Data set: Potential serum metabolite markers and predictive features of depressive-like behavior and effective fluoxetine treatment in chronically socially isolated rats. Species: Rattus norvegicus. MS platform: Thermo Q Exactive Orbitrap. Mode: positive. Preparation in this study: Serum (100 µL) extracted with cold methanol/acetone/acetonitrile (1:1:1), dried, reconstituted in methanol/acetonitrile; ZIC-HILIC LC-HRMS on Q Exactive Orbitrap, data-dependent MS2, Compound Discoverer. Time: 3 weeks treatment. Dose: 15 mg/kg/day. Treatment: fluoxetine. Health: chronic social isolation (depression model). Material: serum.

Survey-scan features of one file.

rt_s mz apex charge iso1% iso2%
353 82.0526 5.5e4 - - -
353 249.1338 4.7e4 - - -
353 60.0809 4.4e4 - - -
353 298.3460 4.1e4 - - -
353 139.1227 3.0e4 - - -
353 196.1329 3.0e4 - - -
353 112.0755 2.8e4 - - -
353 292.1189 2.2e4 - - -
356 396.3099 8.7e5 1 24 -
356 83.0576 7.0e5 - - -
356 394.2942 3.7e5 1 24 -
356 514.2822 2.4e5 1 31 -
356 144.0805 6.2e4 - - -
356 209.1283 4.7e4 - - -
356 124.0585 2.8e4 - - -
356 168.1380 2.8e4 - - -
360 386.3254 7.4e5 1 19 -
360 147.0914 4.3e5 - - -
360 531.3087 3.7e5 1 32 -
360 181.0790 2.1e5 - - -
360 154.1223 1.6e5 - - -
360 626.4764 1.3e5 - - -
360 270.2054 1.0e5 - - -
360 333.1147 7.3e4 - - -
360 165.0463 5.7e4 - - -
360 135.0914 4.9e4 - - -
360 230.2111 4.5e4 - - -
360 391.3389 4.2e4 - - -
360 83.0749 3.9e4 - - -
360 256.1750 3.2e4 - - -
363 368.2785 1.6e6 1 23 -
363 271.0917 1.2e6 1 10 -
363 342.3357 7.2e5 1 20 -
363 130.0496 5.6e5 - - -
363 492.1851 4.1e5 - - -
363 370.3669 3.7e5 1 24 -
363 185.0705 2.0e5 - - -
363 328.1585 1.9e5 - - -
363 139.0499 1.8e5 - - -
363 195.1224 1.7e5 - - -
